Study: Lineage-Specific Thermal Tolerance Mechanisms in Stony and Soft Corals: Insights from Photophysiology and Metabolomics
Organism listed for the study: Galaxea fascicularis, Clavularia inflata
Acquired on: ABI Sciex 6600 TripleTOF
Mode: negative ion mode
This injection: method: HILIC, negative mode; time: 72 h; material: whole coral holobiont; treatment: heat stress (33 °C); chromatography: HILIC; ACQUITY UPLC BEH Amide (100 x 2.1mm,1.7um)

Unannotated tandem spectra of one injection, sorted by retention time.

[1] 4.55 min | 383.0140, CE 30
peakList = {59.0174: 999, 159.0090: 328}

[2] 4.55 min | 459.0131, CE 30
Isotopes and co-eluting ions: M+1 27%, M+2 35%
peakList = {159.0098: 202, 201.0292: 114, 217.0051: 118, 301.0221: 417, 317.0093: 999, 372.9539: 619, 415.2201: 653, 415.2463: 490}

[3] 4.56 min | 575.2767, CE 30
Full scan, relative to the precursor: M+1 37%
peakList = {431.0837: 133, 545.2709: 112, 575.2828: 999}

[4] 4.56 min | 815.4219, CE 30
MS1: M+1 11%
peakList = {397.1328: 17, 539.2777: 20, 559.1921: 369, 577.1855: 21, 577.2244: 42, 815.4280: 999}

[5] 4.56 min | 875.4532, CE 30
peakList = {559.1886: 152, 577.1890: 33, 815.4296: 999}

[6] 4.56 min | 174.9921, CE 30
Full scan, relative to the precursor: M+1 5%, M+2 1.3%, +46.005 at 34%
peakList = {59.0142: 999, 72.9917: 53, 114.9678: 22}

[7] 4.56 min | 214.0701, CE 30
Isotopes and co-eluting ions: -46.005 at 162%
peakList = {130.0878: 999}

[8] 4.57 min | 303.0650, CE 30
peakList = {59.0133: 95, 100.0055: 331, 159.0200: 940, 161.0093: 999, 243.0060: 129}

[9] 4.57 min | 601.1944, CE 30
peakList = {59.0158: 260, 556.9725: 599, 556.9824: 999}

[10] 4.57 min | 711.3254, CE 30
peakList = {711.3271: 999, 711.4012: 656}

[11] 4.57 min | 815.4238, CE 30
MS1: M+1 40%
peakList = {397.1245: 64, 415.1379: 22, 559.1837: 876, 577.2029: 281, 815.4150: 999}

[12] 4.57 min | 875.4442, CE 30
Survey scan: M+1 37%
peakList = {559.1789: 161, 577.1802: 22, 815.4267: 999}

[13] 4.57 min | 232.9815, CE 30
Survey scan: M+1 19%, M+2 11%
peakList = {61.9911: 999}

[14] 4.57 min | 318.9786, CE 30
peakList = {59.0180: 356, 161.0101: 999, 161.0206: 235, 219.0005: 137, 258.9652: 894}

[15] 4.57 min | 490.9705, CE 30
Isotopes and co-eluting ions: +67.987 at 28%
peakList = {59.0120: 721, 228.1717: 591, 244.0560: 244, 314.9841: 694, 332.9844: 999}

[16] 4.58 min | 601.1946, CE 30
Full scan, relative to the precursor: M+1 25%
peakList = {131.0355: 89, 163.0602: 50, 514.9691: 176, 601.1980: 999}

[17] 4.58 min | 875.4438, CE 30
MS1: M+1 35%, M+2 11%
peakList = {559.1849: 108, 577.1921: 51, 815.4261: 999, 815.4968: 22}

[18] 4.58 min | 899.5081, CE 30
peakList = {143.9934: 61, 364.0213: 98, 776.4844: 999, 839.3808: 445, 839.4162: 890}

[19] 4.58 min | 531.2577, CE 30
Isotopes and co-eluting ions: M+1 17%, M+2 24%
peakList = {201.0956: 106, 514.2289: 113, 531.2531: 999}

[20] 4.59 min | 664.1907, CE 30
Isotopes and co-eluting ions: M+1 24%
peakList = {61.9885: 999, 502.8336: 410, 646.0026: 775}

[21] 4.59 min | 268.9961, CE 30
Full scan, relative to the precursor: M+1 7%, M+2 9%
peakList = {129.0205: 922, 174.0214: 282, 189.0392: 999}

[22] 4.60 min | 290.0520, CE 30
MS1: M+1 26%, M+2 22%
peakList = {46.9979: 999, 59.0137: 639, 130.0886: 712}

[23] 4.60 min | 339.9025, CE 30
peakList = {60.0178: 60, 61.9906: 20, 248.9799: 999}

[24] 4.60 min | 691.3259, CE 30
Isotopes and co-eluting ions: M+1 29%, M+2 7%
peakList = {176.0497: 25, 315.1796: 57, 572.2823: 137, 590.2634: 93, 590.2869: 54, 647.3083: 999, 673.3264: 99}

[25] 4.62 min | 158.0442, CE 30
peakList = {43.0201: 500, 45.9922: 119, 59.0143: 742, 60.0169: 334, 61.9868: 999}

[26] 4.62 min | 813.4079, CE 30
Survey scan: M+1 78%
peakList = {559.1798: 577, 559.2067: 183, 577.2061: 319, 716.3112: 213, 795.3023: 225, 813.4117: 999}

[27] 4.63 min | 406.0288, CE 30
peakList = {59.0165: 840, 141.0149: 999, 230.0296: 765, 284.0454: 851, 304.9854: 588, 313.9985: 596}

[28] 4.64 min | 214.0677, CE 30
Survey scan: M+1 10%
peakList = {56.9826: 999, 74.0057: 455, 112.0223: 420}

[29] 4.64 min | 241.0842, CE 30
peakList = {59.0140: 465, 114.9709: 999, 115.0253: 550, 117.0117: 101, 158.9580: 822, 225.0291: 280}

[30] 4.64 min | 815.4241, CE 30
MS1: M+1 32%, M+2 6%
peakList = {559.1651: 61, 559.1902: 245, 577.1912: 124, 653.3716: 176, 815.4274: 999}

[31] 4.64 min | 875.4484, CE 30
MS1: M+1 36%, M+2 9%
peakList = {559.1592: 21, 559.1913: 95, 577.1959: 63, 815.3665: 23, 815.4254: 999}

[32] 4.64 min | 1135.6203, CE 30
peakList = {1018.9298: 38, 1135.6194: 999}

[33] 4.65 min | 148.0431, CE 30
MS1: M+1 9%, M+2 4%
peakList = {46.9967: 999}

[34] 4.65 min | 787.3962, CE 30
peakList = {397.1197: 19, 397.1333: 114, 559.1885: 461, 577.1729: 137, 577.2003: 240, 787.3910: 999}

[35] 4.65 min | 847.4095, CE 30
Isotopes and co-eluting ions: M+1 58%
peakList = {559.1812: 195, 559.2217: 20, 577.1921: 35, 577.2269: 44, 787.3308: 20, 787.4044: 999}

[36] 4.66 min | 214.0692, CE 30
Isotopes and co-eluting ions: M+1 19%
peakList = {112.0256: 999}

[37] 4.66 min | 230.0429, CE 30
peakList = {46.9975: 870, 61.9907: 999}

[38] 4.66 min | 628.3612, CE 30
peakList = {628.3611: 999}

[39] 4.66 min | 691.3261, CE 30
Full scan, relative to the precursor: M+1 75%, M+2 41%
peakList = {59.0141: 38, 590.2845: 358, 647.2784: 749, 647.3072: 375, 647.3297: 999}

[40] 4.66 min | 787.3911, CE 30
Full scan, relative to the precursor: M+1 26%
peakList = {227.1985: 36, 379.1153: 46, 397.1230: 94, 415.1544: 36, 559.1580: 42, 559.1853: 651, 577.1988: 249, 787.3980: 999}

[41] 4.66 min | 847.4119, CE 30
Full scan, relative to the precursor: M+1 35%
peakList = {559.1776: 164, 577.1890: 54, 787.3411: 40, 787.3967: 999}

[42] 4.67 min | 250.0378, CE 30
peakList = {59.0152: 275, 79.9568: 267, 94.0322: 231, 120.9995: 262, 154.0143: 148, 232.0310: 999}

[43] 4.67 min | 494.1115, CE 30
peakList = {154.0161: 999}

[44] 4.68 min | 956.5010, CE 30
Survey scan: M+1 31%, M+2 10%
peakList = {956.5002: 999}

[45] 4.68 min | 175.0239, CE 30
peakList = {59.0140: 999, 72.9914: 61, 114.9720: 32}

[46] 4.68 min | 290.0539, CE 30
peakList = {46.9974: 311, 61.9864: 357, 148.0434: 735, 175.0066: 999}

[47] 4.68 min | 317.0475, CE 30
peakList = {59.0150: 419, 111.0062: 156, 115.0229: 372, 116.9277: 161, 141.0049: 353, 156.9805: 62, 159.0137: 999, 173.0123: 781, 174.9816: 328, 175.0243: 98, 175.0345: 197, 217.0020: 365, 230.9527: 75, 299.0011: 342}

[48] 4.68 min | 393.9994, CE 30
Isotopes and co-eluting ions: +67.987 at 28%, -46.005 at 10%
peakList = {236.0098: 999, 251.9857: 860}

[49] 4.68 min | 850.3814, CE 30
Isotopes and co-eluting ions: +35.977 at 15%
peakList = {61.9889: 999}

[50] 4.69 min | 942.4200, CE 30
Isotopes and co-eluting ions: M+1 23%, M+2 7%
peakList = {154.0193: 999}

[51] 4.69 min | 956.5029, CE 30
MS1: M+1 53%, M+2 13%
peakList = {912.4925: 93, 956.5109: 999}

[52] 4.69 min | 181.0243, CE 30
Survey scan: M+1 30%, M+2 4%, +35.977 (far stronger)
peakList = {40.0197: 999, 52.0204: 97}

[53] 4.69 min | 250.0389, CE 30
peakList = {79.9565: 999, 94.0261: 155, 112.0376: 169, 136.9913: 561, 154.0161: 595}

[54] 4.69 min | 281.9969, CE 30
peakList = {118.9790: 376, 124.0046: 768, 154.0179: 999, 161.9867: 439}

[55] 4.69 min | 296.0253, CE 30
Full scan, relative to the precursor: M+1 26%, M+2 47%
peakList = {154.0205: 718, 162.9580: 554, 235.9972: 999, 236.0076: 666}

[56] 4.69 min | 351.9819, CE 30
peakList = {94.9831: 324, 144.0860: 999, 154.0136: 413}

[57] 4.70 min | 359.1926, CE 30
peakList = {59.0137: 446, 156.9788: 41, 157.0363: 46, 173.0109: 169, 201.0131: 30, 201.0262: 163, 217.0014: 999, 258.9730: 31, 315.1738: 31}

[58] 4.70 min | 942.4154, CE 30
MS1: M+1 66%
peakList = {154.0171: 565, 942.4240: 999}

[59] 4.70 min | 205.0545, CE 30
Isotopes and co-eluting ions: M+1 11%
peakList = {46.9976: 743, 61.0210: 604, 85.0121: 999, 113.0276: 823}

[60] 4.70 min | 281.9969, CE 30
peakList = {61.9878: 226, 65.9994: 233, 124.0088: 999, 234.9052: 550}

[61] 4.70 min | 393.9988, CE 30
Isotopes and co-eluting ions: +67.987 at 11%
peakList = {85.0280: 116, 154.0187: 312, 236.0088: 64, 251.9909: 999, 357.9745: 476}

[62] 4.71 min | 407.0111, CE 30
peakList = {280.9462: 499, 282.0163: 999}

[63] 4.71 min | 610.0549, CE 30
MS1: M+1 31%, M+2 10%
peakList = {124.0120: 186, 154.0162: 124, 228.9323: 202, 272.9051: 221, 330.9909: 365, 454.0340: 641, 456.0295: 999, 456.0484: 143, 458.0247: 215, 458.0377: 429, 532.0393: 617}

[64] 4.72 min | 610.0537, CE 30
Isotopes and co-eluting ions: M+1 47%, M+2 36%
peakList = {124.0050: 154, 154.0175: 194, 287.0011: 117, 288.9550: 59, 362.9511: 66, 454.0237: 664, 456.0101: 444, 456.0255: 999, 456.0439: 370, 458.0022: 148, 532.0417: 799, 546.0216: 405}

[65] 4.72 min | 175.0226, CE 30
peakList = {44.9977: 21, 59.0148: 999, 72.9943: 49, 100.9346: 21, 114.9738: 46, 138.9785: 33, 159.0368: 72}

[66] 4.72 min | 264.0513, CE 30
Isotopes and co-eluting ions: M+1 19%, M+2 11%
peakList = {138.0578: 999}

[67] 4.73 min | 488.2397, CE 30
peakList = {488.2459: 999}

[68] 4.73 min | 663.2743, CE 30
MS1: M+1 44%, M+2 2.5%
peakList = {460.1717: 46, 619.2616: 215, 663.2783: 999}

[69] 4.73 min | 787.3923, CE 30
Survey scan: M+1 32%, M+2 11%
peakList = {125.0260: 10, 397.1321: 42, 559.1794: 507, 577.1883: 145, 787.3940: 999}

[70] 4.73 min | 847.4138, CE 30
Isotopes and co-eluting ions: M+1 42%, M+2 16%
peakList = {559.1872: 212, 577.2044: 39, 787.3956: 999}

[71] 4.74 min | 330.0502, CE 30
peakList = {61.9892: 500, 71.0158: 535, 80.9642: 999}

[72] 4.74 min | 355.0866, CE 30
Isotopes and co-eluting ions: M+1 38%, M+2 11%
peakList = {59.0128: 102, 72.9924: 999}

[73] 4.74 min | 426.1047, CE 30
peakList = {168.0671: 999}

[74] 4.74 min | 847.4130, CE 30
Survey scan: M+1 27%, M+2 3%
peakList = {559.1887: 306, 577.1943: 44, 625.3325: 116, 787.3975: 999}
